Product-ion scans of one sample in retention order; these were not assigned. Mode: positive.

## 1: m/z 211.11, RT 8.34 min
{90.053 (3) 90.092 (13) 108.043 (26) 123.011 (4) 124.038 (56) 152.032 (90) 211.106 (100)}

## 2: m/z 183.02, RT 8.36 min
{57.035 (2) 63.027 (35) 85.029 (12) 105.034 (1) 121.006 (100) 122.009 (1) 136.076 (1) 139.016 (2) 165.103 (3)}

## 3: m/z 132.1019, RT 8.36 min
{60.045 (6) 60.992 (1) 69.071 (6) 71.069 (1) 72.045 (2) 72.082 (10) 86.097 (100) 91.055 (2) 113.072 (18) 114.092 (16) 115.096 (2) 132.103 (5)}

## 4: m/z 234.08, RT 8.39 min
{69.903 (1) 88.022 (2) 112.074 (22) 129.132 (1) 144.994 (75) 145.996 (1) 150.840 (1) 179.107 (1) 234.077 (100)}

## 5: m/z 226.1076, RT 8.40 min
{56.051 (2) 60.046 (100) 74.061 (2) 90.056 (9) 107.050 (4) 112.049 (3) 114.962 (1) 138.028 (2) 147.045 (2) 167.055 (13) 190.087 (2) 208.098 (3) 226.108 (19)}

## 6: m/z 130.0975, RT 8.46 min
{60.057 (4) 70.066 (100) 71.050 (6) 71.070 (3) 72.082 (3) 84.045 (2) 84.082 (60) 85.029 (1) 85.085 (2) 88.077 (2) 112.088 (23) 113.072 (1) 114.092 (5) 114.962 (1) 130.098 (14)}

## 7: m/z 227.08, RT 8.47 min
{60.046 (100) 61.049 (3) 74.061 (1) 84.082 (1) 90.056 (12) 96.006 (13) 107.050 (5) 112.049 (12) 114.962 (7) 116.071 (2) 134.868 (1) 138.028 (7) 147.045 (2) 155.055 (5) 167.055 (61) 182.059 (6) 190.088 (2) 210.053 (9)}

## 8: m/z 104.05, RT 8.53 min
{56.051 (41) 58.066 (8) 59.074 (2) 60.082 (56) 61.012 (100) 88.077 (2)}

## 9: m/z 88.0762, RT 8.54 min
{70.066 (30) 72.045 (3) 72.082 (18) 72.999 (1) 88.077 (100)}

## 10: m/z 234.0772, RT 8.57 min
{112.074 (25) 144.994 (100) 163.004 (1) 234.078 (76)}

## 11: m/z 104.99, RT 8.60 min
{56.051 (44) 57.054 (3) 58.066 (7) 60.082 (41) 61.012 (100) 61.085 (2) 62.015 (4) 63.007 (3) 70.066 (3) 88.077 (6)}

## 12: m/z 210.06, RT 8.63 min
{64.072 (1) 74.887 (1) 83.022 (10) 124.049 (3) 135.028 (4) 147.003 (14) 150.028 (100) 151.031 (2) 151.087 (3) 152.033 (2) 152.048 (2) 161.008 (14) 167.055 (3) 178.034 (3) 210.061 (14)}

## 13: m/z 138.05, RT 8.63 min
{69.009 (100) 96.020 (10) 96.045 (7) 105.121 (4)}

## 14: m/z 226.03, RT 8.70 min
{56.051 (1) 60.046 (100) 74.061 (1) 90.056 (8) 96.006 (5) 107.050 (3) 114.962 (1) 147.045 (3) 166.002 (3) 182.058 (4) 190.087 (4) 208.098 (2) 210.053 (5)}

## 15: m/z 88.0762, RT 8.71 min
{70.066 (31) 71.069 (1) 72.045 (4) 72.082 (16) 88.077 (100)}

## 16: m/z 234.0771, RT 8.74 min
{112.074 (31) 144.994 (100) 145.996 (1) 163.004 (1) 234.078 (86)}

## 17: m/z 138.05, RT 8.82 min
{69.009 (100) 96.045 (37) 110.061 (17)}

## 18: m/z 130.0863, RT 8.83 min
{70.066 (100) 71.050 (1) 72.082 (2) 84.045 (1) 84.082 (49) 88.076 (1) 112.077 (1) 112.087 (4) 130.087 (64)}

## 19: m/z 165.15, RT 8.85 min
{62.983 (2) 87.101 (4) 88.107 (100) 101.009 (4) 119.020 (36) 120.020 (5) 120.081 (4) 120.103 (6) 124.025 (7) 133.128 (2) 137.030 (11) 142.035 (95) 143.037 (12) 148.127 (81) 149.130 (4) 160.046 (21) 161.047 (2) 165.153 (9)}

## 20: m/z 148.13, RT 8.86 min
{57.035 (1) 65.040 (10) 88.040 (2) 88.107 (100) 89.110 (2) 93.034 (3) 102.056 (2) 102.092 (2) 105.034 (2) 121.029 (49) 123.965 (2) 148.127 (70)}

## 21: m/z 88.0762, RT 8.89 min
{68.050 (1) 70.066 (30) 72.045 (3) 72.082 (23) 88.077 (100)}

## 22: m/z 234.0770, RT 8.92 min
{72.082 (4) 112.074 (30) 144.993 (100) 163.004 (1) 234.078 (80)}

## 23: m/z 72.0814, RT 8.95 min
{53.040 (1) 55.055 (59) 56.051 (4) 56.059 (1) 57.058 (21) 72.082 (100)}

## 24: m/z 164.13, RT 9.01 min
{58.066 (2) 88.107 (26) 99.040 (1) 101.009 (2) 102.092 (4) 105.034 (4) 119.020 (30) 120.103 (8) 124.025 (8) 137.030 (9) 140.893 (1) 142.035 (84) 148.127 (24) 160.046 (15) 164.129 (100)}

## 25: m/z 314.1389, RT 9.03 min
{91.055 (18) 91.927 (2) 92.058 (3) 97.053 (2) 103.943 (2) 149.024 (8) 192.055 (10) 194.068 (4) 210.066 (4) 273.113 (20) 291.123 (100) 292.126 (7) 309.136 (12)}

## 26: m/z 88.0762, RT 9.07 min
{70.066 (31) 72.045 (4) 72.082 (26) 88.077 (100)}

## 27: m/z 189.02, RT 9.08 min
{74.946 (5) 88.022 (8) 89.026 (5) 90.018 (13) 118.065 (6) 125.021 (43) 146.061 (72) 147.064 (10) 149.024 (100) 189.020 (91)}

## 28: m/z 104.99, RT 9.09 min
{58.066 (68) 60.082 (100) 61.012 (5) 70.066 (25) 88.076 (26)}

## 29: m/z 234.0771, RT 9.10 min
{88.023 (1) 112.074 (26) 121.052 (1) 144.993 (100) 145.997 (2) 234.078 (86)}

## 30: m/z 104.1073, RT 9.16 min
{58.066 (13) 60.082 (17) 61.012 (1) 70.066 (1) 88.076 (1) 104.108 (100)}

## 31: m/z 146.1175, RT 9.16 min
{52.063 (2) 53.080 (1) 55.055 (9) 62.930 (2) 72.082 (3) 83.050 (4) 84.082 (10) 86.061 (2) 100.076 (2) 101.061 (47) 121.967 (6) 123.965 (13) 128.108 (17) 146.118 (100)}

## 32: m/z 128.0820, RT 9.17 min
{55.055 (1) 69.035 (1) 83.086 (1) 86.061 (58) 87.064 (1) 111.056 (14) 128.082 (100)}

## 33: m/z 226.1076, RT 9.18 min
{56.050 (2) 60.046 (100) 90.056 (25) 97.065 (2) 107.050 (3) 114.962 (6) 147.045 (2) 197.827 (1) 209.130 (8) 226.108 (22)}

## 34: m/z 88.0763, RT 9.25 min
{70.066 (30) 72.045 (3) 72.082 (23) 88.077 (100)}

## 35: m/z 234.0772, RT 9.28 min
{88.022 (3) 112.074 (31) 144.994 (100) 145.997 (2) 153.069 (1) 163.005 (2) 191.098 (2) 205.919 (2) 234.078 (87)}

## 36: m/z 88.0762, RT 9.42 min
{68.051 (1) 70.066 (29) 72.045 (4) 72.082 (21) 88.077 (100)}

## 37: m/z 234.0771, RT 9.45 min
{112.074 (31) 123.997 (1) 144.994 (100) 234.078 (82)}

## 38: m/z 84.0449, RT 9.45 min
{53.003 (4) 54.033 (1) 55.055 (8) 56.051 (48) 84.045 (100)}

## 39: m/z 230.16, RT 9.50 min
{60.082 (9) 70.066 (8) 84.082 (5) 126.092 (12) 130.087 (14) 142.087 (9) 172.097 (13) 189.160 (5) 230.159 (100)}

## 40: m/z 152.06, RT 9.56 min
{58.066 (11) 59.074 (12) 126.844 (1) 134.061 (1) 135.031 (16) 152.057 (100)}

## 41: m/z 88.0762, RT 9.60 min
{68.050 (1) 70.066 (30) 72.045 (4) 72.082 (18) 88.077 (100)}

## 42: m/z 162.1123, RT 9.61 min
{55.055 (2) 60.082 (10) 73.066 (3) 84.082 (2) 85.029 (2) 90.056 (5) 102.092 (12) 103.040 (11) 162.113 (100)}

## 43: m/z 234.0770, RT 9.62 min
{73.965 (1) 112.074 (30) 138.972 (2) 144.993 (100) 234.078 (87)}

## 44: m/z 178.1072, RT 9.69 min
{58.066 (1) 88.022 (14) 88.076 (5) 98.985 (1) 102.092 (1) 114.092 (7) 132.102 (81) 133.106 (2) 149.024 (3) 160.097 (2) 178.108 (100)}

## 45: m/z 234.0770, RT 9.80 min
{75.918 (2) 83.975 (2) 102.132 (2) 112.074 (34) 144.993 (100) 145.996 (2) 234.078 (84)}

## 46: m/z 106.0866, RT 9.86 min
{58.066 (2) 70.066 (80) 88.077 (100) 89.079 (1) 106.087 (95)}

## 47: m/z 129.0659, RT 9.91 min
{55.055 (2) 62.983 (2) 70.066 (2) 72.045 (2) 72.082 (2) 82.066 (1) 83.061 (2) 84.045 (21) 84.082 (3) 86.061 (10) 111.056 (2) 129.066 (100)}

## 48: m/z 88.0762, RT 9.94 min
{70.066 (31) 71.069 (1) 72.045 (3) 72.082 (22) 88.077 (100)}

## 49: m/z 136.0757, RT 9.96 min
{51.045 (1) 91.055 (89) 92.059 (5) 107.050 (2) 109.066 (5) 118.066 (5) 119.050 (61) 120.054 (2) 136.076 (100)}

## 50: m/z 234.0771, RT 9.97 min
{88.023 (1) 112.074 (31) 141.077 (1) 141.939 (1) 144.994 (100) 145.997 (1) 163.004 (2) 227.229 (1) 234.078 (83)}

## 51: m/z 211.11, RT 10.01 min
{58.067 (1) 72.082 (1) 90.092 (5) 123.012 (3) 150.089 (3) 166.085 (86) 167.088 (3) 194.081 (1) 211.106 (100)}

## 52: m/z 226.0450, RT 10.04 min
{60.046 (30) 65.972 (1) 90.056 (3) 100.113 (1) 114.962 (3) 122.057 (1) 226.046 (100)}

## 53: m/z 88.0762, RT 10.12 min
{68.051 (1) 70.066 (31) 72.045 (3) 72.082 (25) 88.077 (100)}

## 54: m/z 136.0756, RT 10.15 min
{91.055 (91) 92.059 (5) 107.050 (2) 109.065 (3) 118.066 (4) 119.050 (65) 120.053 (4) 136.076 (100)}

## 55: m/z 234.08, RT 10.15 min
{112.074 (21) 144.994 (77) 145.997 (1) 163.004 (1) 234.078 (100)}

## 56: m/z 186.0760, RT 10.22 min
{70.066 (1) 83.086 (3) 87.045 (6) 88.023 (17) 97.029 (1) 99.056 (12) 100.076 (4) 112.077 (7) 114.056 (9) 128.071 (28) 130.087 (9) 138.056 (3) 140.071 (35) 143.046 (9) 144.065 (2) 158.082 (100) 159.085 (4) 186.077 (82)}

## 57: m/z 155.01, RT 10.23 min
{57.035 (13) 95.061 (3) 98.985 (100) 116.995 (2) 155.011 (18)}

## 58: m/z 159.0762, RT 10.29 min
{56.051 (2) 58.066 (6) 70.030 (6) 70.066 (10) 76.929 (12) 85.077 (6) 88.040 (2) 100.040 (2) 102.056 (11) 112.040 (2) 112.076 (2) 113.072 (12) 114.056 (29) 131.082 (100) 132.086 (2) 135.965 (2) 142.051 (17) 159.077 (15)}

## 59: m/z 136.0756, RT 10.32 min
{56.051 (3) 91.055 (94) 92.059 (5) 107.050 (3) 109.065 (2) 118.066 (4) 119.050 (64) 120.053 (4) 136.076 (100)}

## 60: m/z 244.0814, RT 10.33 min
{84.045 (8) 97.029 (32) 114.055 (3) 116.071 (2) 126.829 (2) 130.050 (100) 130.939 (4) 142.050 (3) 148.061 (2) 180.066 (23) 200.041 (2) 208.060 (3) 226.072 (59) 227.104 (2) 244.081 (17)}

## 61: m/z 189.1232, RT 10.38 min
{70.066 (21) 84.082 (2) 112.076 (100) 113.080 (4) 126.092 (8) 129.103 (22) 130.087 (13) 154.087 (4) 172.097 (18) 189.124 (57)}

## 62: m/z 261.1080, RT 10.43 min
{57.071 (1) 71.087 (2) 82.946 (1) 124.052 (3) 149.023 (11) 155.017 (9) 160.087 (3) 160.098 (2) 171.012 (9) 189.053 (2) 195.077 (3) 213.088 (12) 225.087 (5) 243.098 (100) 244.102 (3) 261.109 (49)}

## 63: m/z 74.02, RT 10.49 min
{56.050 (100)}

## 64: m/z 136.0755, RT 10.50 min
{79.055 (2) 81.034 (2) 85.952 (1) 89.061 (1) 91.055 (89) 92.059 (4) 107.050 (3) 108.045 (3) 109.065 (2) 109.978 (1) 118.066 (3) 119.050 (67) 120.053 (5) 136.076 (100)}

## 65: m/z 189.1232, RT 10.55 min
{70.066 (20) 84.082 (8) 86.061 (1) 112.076 (100) 113.080 (3) 116.071 (2) 126.092 (31) 128.071 (3) 129.103 (21) 130.087 (12) 143.118 (3) 149.024 (8) 154.087 (4) 172.097 (21) 189.124 (64)}

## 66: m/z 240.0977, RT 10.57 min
{58.922 (2) 60.045 (7) 89.060 (2) 91.055 (2) 95.061 (9) 101.043 (2) 166.099 (8) 194.093 (62) 195.097 (3) 196.109 (9) 212.104 (13) 222.088 (8) 240.099 (100)}

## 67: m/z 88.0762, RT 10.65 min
{68.050 (1) 70.066 (29) 72.045 (3) 72.082 (12) 88.077 (100)}

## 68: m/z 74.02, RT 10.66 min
{56.051 (100)}

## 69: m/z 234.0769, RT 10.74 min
{59.050 (3) 73.029 (5) 88.022 (3) 99.045 (7) 104.071 (3) 112.074 (23) 115.972 (3) 144.994 (100) 174.076 (14) 178.175 (3) 216.088 (5) 234.078 (65)}

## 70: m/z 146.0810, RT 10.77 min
{50.921 (1) 55.055 (3) 60.045 (10) 63.966 (1) 70.030 (7) 82.066 (63) 83.069 (2) 86.061 (7) 87.045 (3) 88.041 (2) 100.040 (12) 100.076 (42) 103.127 (1) 118.050 (2) 119.050 (1) 123.965 (1) 128.071 (39) 146.082 (100)}

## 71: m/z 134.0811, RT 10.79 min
{51.908 (2) 56.051 (8) 58.066 (15) 70.066 (5) 72.082 (2) 74.025 (9) 74.061 (84) 88.040 (2) 88.077 (100) 89.061 (4) 89.080 (2) 90.056 (2) 96.020 (2) 116.071 (3) 134.082 (39)}

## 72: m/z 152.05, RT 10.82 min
{58.066 (16) 59.074 (20) 128.029 (1) 134.061 (3) 152.048 (100)}

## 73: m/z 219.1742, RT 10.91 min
{52.939 (1) 52.994 (1) 62.983 (2) 70.066 (1) 91.017 (1) 132.066 (3) 156.103 (2) 176.093 (1) 202.071 (1) 203.144 (2) 219.175 (100)}

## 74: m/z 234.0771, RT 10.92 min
{91.055 (3) 112.074 (30) 144.994 (100) 174.077 (34) 234.078 (76)}

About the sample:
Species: Geodermatophilaceae_bacterium
Instrument: Q Exactive
Preparation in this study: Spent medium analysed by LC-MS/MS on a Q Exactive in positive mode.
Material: spent medium
Method: Q Exactive, positive mode, LC-MS/MS
Treatment: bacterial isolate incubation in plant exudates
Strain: URHA0031
Project: Avena isolates exudates uptake
